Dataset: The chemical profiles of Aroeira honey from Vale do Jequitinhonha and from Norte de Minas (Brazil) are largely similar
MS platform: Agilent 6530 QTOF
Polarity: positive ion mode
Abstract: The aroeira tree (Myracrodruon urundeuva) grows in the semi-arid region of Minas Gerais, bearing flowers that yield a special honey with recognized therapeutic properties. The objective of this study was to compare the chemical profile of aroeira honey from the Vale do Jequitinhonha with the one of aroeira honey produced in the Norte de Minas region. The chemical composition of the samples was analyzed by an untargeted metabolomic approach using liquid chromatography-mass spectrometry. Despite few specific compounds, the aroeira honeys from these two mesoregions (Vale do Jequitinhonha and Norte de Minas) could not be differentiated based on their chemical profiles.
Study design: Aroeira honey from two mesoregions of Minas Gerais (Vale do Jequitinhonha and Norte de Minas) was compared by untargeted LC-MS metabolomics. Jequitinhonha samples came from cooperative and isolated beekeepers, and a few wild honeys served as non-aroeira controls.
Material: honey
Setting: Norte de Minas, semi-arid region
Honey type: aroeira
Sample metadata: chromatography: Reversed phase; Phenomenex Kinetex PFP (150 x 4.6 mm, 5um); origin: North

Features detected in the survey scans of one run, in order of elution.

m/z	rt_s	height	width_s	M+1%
337.122	699	1.5e3	5	-
120.953	699	1.0e3	12	-
195.093	699	2.5e3	6	-
181.054	699	1.6e3	5	-
382.148	699	1.4e3	7	-
133.101	699	1.3e3	6	-
245.078	699	1.3e3	14	-
124.109	699	1.1e3	4	-
133.051	699	9.6e2	5	-
209.115	700	1.5e3	6	-
280.150	700	1.5e3	3	-
414.197	700	1.3e3	5	-
307.115	700	9.9e2	6	-
111.008	700	9.3e2	4	-
243.121	700	1.8e3	6	-
349.103	700	1.5e3	4	-
432.187	700	1.3e3	4	-
349.183	700	1.2e3	5	-
257.136	700	1.1e3	5	-
219.099	700	9.7e2	4	-
277.134	701	3.6e3	6	-
406.217	701	3.1e3	5	-
410.148	701	1.5e3	4	-
303.145	701	1.4e3	19	-
265.022	701	1.2e3	20	-
318.125	701	1.1e3	5	-
373.182	701	1.6e3	4	34
353.099	701	1.3e3	6	-
225.024	701	1.0e3	3	-
473.828	701	9.9e2	9	-
317.123	702	1.3e3	5	-
331.172	702	1.8e3	12	-
100.932	702	1.3e3	18	-
281.095	702	1.2e3	4	-
221.115	702	9.6e2	5	-
151.032	702	9.6e2	3	-
335.145	702	9.2e2	8	-
211.086	703	2.7e3	9	-
455.177	703	1.3e3	4	-
477.822	703	1.2e3	26	-
323.142	703	1.0e3	8	-
134.097	703	1.0e3	7	-
116.974	703	1.0e3	6	-
224.142	703	9.3e2	6	-
130.063	704	1.5e3	7	-
271.114	704	1.3e3	17	-
160.113	704	9.7e2	4	-
273.101	704	9.5e2	5	-
162.112	704	1.3e3	4	-
446.796	704	1.2e3	25	-
127.073	704	1.2e3	5	-
336.109	704	9.9e2	11	-
142.122	705	1.6e3	7	-
128.951	705	1.2e3	7	-
307.111	705	1.2e3	8	-
243.940	705	1.1e3	18	-
234.148	705	1.1e3	23	-
361.148	705	1.0e3	4	-
325.271	705	1.0e3	24	-
399.174	705	9.9e2	6	-
355.175	706	1.4e3	11	-
384.191	706	1.4e3	10	-
108.056	706	1.4e3	3	-
354.173	706	1.3e3	4	-
685.360	706	1.2e3	3	-
311.142	706	1.2e3	10	-
193.158	706	1.1e3	10	-
237.006	706	3.2e3	4	-
107.049	706	3.1e3	4	-
309.129	706	2.9e3	5	-
250.038	706	2.8e3	4	-
232.029	706	2.5e3	4	-
379.108	706	2.0e3	5	-
469.154	706	1.8e3	4	-
133.927	706	1.7e3	24	-
495.097	706	1.7e3	3	-
249.044	706	1.7e3	6	-
273.171	706	1.5e3	7	-
235.060	706	1.3e3	3	-
123.043	706	1.3e3	4	-
194.995	706	1.1e3	4	-
137.963	706	9.6e2	12	-
234.061	707	3.5e3	4	-
262.237	707	3.3e3	5	-
291.195	707	3.3e3	12	-
181.122	707	3.3e3	5	-
288.978	707	2.8e3	4	-
363.119	707	2.2e3	5	-
315.156	707	2.2e3	17	-
233.075	707	2.0e3	8	-
175.023	707	1.9e3	4	-
217.050	707	1.7e3	6	-
186.147	707	1.5e3	25	-
291.118	707	1.2e3	4	-
105.041	707	1.2e3	3	-
218.119	707	9.6e2	5	-
237.110	707	2.6e3	5	-
289.100	707	2.2e3	7	-
133.100	707	1.5e3	12	-
114.091	707	1.4e3	17	-
121.100	707	1.3e3	22	-
292.200	707	1.3e3	8	-
207.032	707	1.3e3	10	-
369.151	708	2.8e3	4	-
246.206	708	2.8e3	6	-
167.033	708	1.8e3	18	-
159.083	708	1.7e3	14	-
283.113	708	1.6e3	5	-
382.148	708	1.5e3	22	-
361.216	708	1.3e3	8	-
299.058	708	1.1e3	6	-
313.178	708	1.1e3	4	-
361.142	708	1.1e3	11	-
277.179	708	1.1e3	11	-
246.208	708	3.3e3	4	-
230.117	708	1.9e3	4	-
163.111	708	1.9e3	5	-
151.112	708	1.6e3	6	-
212.106	708	1.6e3	4	-
198.147	708	1.5e3	4	-
355.169	708	1.5e3	8	-
136.021	708	1.4e3	10	-
352.098	708	1.4e3	21	-
383.151	708	1.0e3	4	-
292.194	708	1.0e3	4	-
167.106	708	1.0e3	9	-
195.098	708	9.3e2	6	-
325.118	708	9.0e2	2	-
315.107	709	3.2e3	5	-
111.044	709	2.8e3	8	-
316.118	709	2.2e3	5	-
268.065	709	2.1e3	31	-
153.129	709	2.0e3	4	-
317.119	709	1.6e3	12	-
149.096	709	1.5e3	18	-
161.095	709	9.9e2	17	-
126.967	709	9.8e2	14	-
131.086	709	9.4e2	4	-
264.101	709	1.5e3	4	-
128.952	709	1.4e3	3	-
223.065	709	1.2e3	10	-
105.035	709	1.0e3	7	-
194.861	709	9.5e2	4	-
428.230	710	2.6e3	3	-
365.109	710	2.1e3	21	-
429.239	710	1.6e3	10	-
454.197	710	1.3e3	4	-
299.090	710	1.3e3	6	-
270.147	710	1.2e3	5	-
425.221	710	1.2e3	4	-
185.113	710	1.0e3	3	-
412.177	710	2.0e3	4	-
349.127	710	1.2e3	3	-
141.958	710	1.1e3	30	-
436.212	710	9.3e2	3	-
137.059	711	3.3e3	5	-
253.140	711	2.9e3	9	-
243.156	711	1.9e3	5	-
281.045	711	1.4e3	15	-
441.803	711	1.5e3	21	-
137.095	711	1.1e3	5	-
104.106	711	1.0e3	13	-
213.149	712	2.5e3	6	-
150.121	712	1.8e3	7	-
421.075	712	1.6e3	4	-
405.105	712	1.5e3	3	-
576.319	712	1.0e3	4	-
361.102	712	1.2e3	8	-
122.129	713	1.6e3	10	-
337.121	713	1.4e3	5	-
100.931	713	1.2e3	7	-
279.063	713	1.9e3	6	-
269.133	713	1.2e3	9	-
163.117	713	1.1e3	6	-
204.889	713	9.8e2	8	-
116.975	713	9.6e2	21	-
209.050	713	9.0e2	2	-
293.128	714	2.3e3	5	-
455.180	714	1.6e3	4	-
368.067	714	1.4e3	7	-
441.180	714	9.6e2	3	-
419.316	714	9.0e2	21	-
261.131	714	1.9e3	18	-
128.143	714	1.2e3	18	-
336.104	714	1.2e3	12	-
201.018	714	1.1e3	6	-
309.201	714	9.9e2	21	-
249.109	715	2.2e3	7	-
119.085	715	1.4e3	8	-
296.165	715	1.3e3	5	-
363.107	715	1.0e3	4	-
107.050	715	1.0e3	7	-
309.129	715	3.5e3	5	-
209.080	715	3.4e3	5	-
405.244	715	2.7e3	12	-
247.131	715	1.9e3	6	-
153.089	715	1.5e3	7	-
287.126	715	1.5e3	4	-
261.045	715	1.3e3	9	-
121.097	715	1.2e3	6	-
233.133	715	9.4e2	7	-
363.166	715	9.4e2	11	-
181.086	716	2.5e3	4	-
163.074	716	2.5e3	7	-
352.097	716	1.6e3	11	-
217.105	716	1.6e3	22	-
153.091	716	1.5e3	10	-
334.159	716	1.4e3	6	-
185.117	716	1.1e3	7	-
305.129	716	3.4e3	5	24
349.094	716	2.6e3	8	-
135.080	716	1.4e3	7	-
207.101	716	1.2e3	10	-
209.048	716	1.1e3	3	-
349.181	716	1.1e3	7	-
267.155	716	1.1e3	10	-
293.132	716	1.1e3	6	-
313.125	717	2.8e3	7	-
220.112	717	2.1e3	3	-
297.111	717	1.9e3	4	-
130.065	717	1.2e3	8	-
397.140	717	1.2e3	5	-
251.162	717	1.2e3	5	-
245.079	717	1.1e3	7	-
134.892	717	1.1e3	17	-
245.099	717	9.8e2	5	-
137.963	717	9.1e2	7	-
158.154	717	3.3e3	39	-
149.058	717	2.1e3	5	-
176.986	717	1.7e3	5	-
273.175	717	1.4e3	7	-
271.113	717	1.1e3	8	-
445.796	718	3.0e3	72	-
348.086	718	2.2e3	30	-
257.118	718	2.0e3	4	-
129.102	718	1.8e3	25	-
241.088	718	1.5e3	5	-
265.023	718	1.3e3	12	-
313.177	718	1.3e3	5	-
305.157	718	1.2e3	7	-
361.147	718	1.2e3	3	-
200.105	718	1.1e3	4	-
179.070	718	1.1e3	12	-
153.133	718	1.1e3	12	-
361.094	718	1.1e3	4	-
165.092	718	9.9e2	9	-
127.072	718	9.6e2	11	-
268.066	718	3.3e3	15	-
450.243	718	2.3e3	5	46
143.062	718	1.4e3	23	-
120.952	718	9.4e2	9	-
307.153	718	9.1e2	8	-
150.123	719	2.0e3	4	-
132.100	719	1.8e3	7	-
193.157	719	1.3e3	12	-
133.049	719	1.2e3	16	-
163.118	719	1.1e3	4	-
162.112	719	1.0e3	14	-
353.244	719	3.4e3	4	17
159.083	719	1.9e3	16	-
201.123	719	1.8e3	44	-
273.168	719	1.5e3	4	-
273.132	719	9.7e2	6	-
367.164	720	3.7e3	4	-
414.268	720	2.4e3	8	-
198.148	720	1.3e3	3	-
170.153	720	1.3e3	5	-
195.139	720	9.9e2	3	-
355.129	720	2.8e3	5	-
369.061	720	2.1e3	34	-
263.124	720	1.6e3	3	-
287.145	720	1.5e3	9	-
477.821	720	1.3e3	8	-
158.190	720	1.3e3	5	-
319.117	720	1.2e3	3	-
116.931	720	1.1e3	8	-
303.141	720	1.1e3	4	-
238.140	720	1.0e3	4	-
281.139	720	1.0e3	7	-
355.173	720	9.3e2	8	-
379.201	721	1.7e3	4	-
943.993	721	1.4e3	6	-
299.117	721	1.4e3	6	-
111.088	721	1.1e3	4	-
134.097	721	1.1e3	15	-
421.205	721	1.1e3	10	-
243.941	721	1.1e3	6	-
221.115	721	1.0e3	11	-
245.076	721	9.4e2	5	-
370.128	721	2.4e3	4	-
625.304	721	2.4e3	3	-
100.957	721	2.0e3	13	-
449.790	721	1.6e3	6	-
396.181	721	1.5e3	4	-
130.121	721	1.4e3	4	-
441.299	721	1.2e3	7	-
143.061	721	1.1e3	3	-
114.092	721	1.1e3	10	-
235.093	721	9.4e2	5	-
384.194	721	9.0e2	3	-
118.066	722	1.3e3	10	-
279.120	722	1.1e3	3	-
371.127	722	1.1e3	6	-
111.010	723	3.2e3	6	-
160.076	723	1.3e3	4	-
173.079	723	1.0e3	5	-
195.100	724	1.6e3	4	-
140.962	724	1.2e3	3	-
391.285	725	2.9e3	50	33
151.036	725	2.2e3	5	-
112.006	725	1.9e3	5	-
138.090	725	1.8e3	4	-
137.133	725	1.7e3	6	-
139.963	725	1.4e3	5	-
130.124	725	1.4e3	7	-
141.090	725	1.1e3	7	-
323.146	725	1.1e3	5	-
299.090	726	2.8e3	5	-
171.101	726	2.4e3	5	-
182.986	726	2.1e3	5	-
197.079	726	1.7e3	5	-
239.090	726	1.5e3	6	-
177.957	726	1.3e3	5	-
103.076	726	1.2e3	5	-
117.110	726	1.1e3	4	-
143.001	726	1.1e3	5	-
167.107	726	9.8e2	4	-
169.087	726	9.2e2	5	-
412.209	726	1.3e3	5	-
109.029	726	1.1e3	3	-
348.091	726	9.5e2	4	-
115.958	727	1.9e3	4	-
245.164	727	1.7e3	5	-
209.115	727	1.6e3	7	-
127.039	727	1.4e3	7	-
243.088	727	9.5e2	5	-
274.202	727	1.6e3	4	-
100.933	727	1.3e3	5	-
348.122	727	1.3e3	4	-
223.131	727	9.4e2	4	-
126.971	728	3.4e3	6	-
145.955	728	1.2e3	6	-
113.964	728	2.0e3	3	-
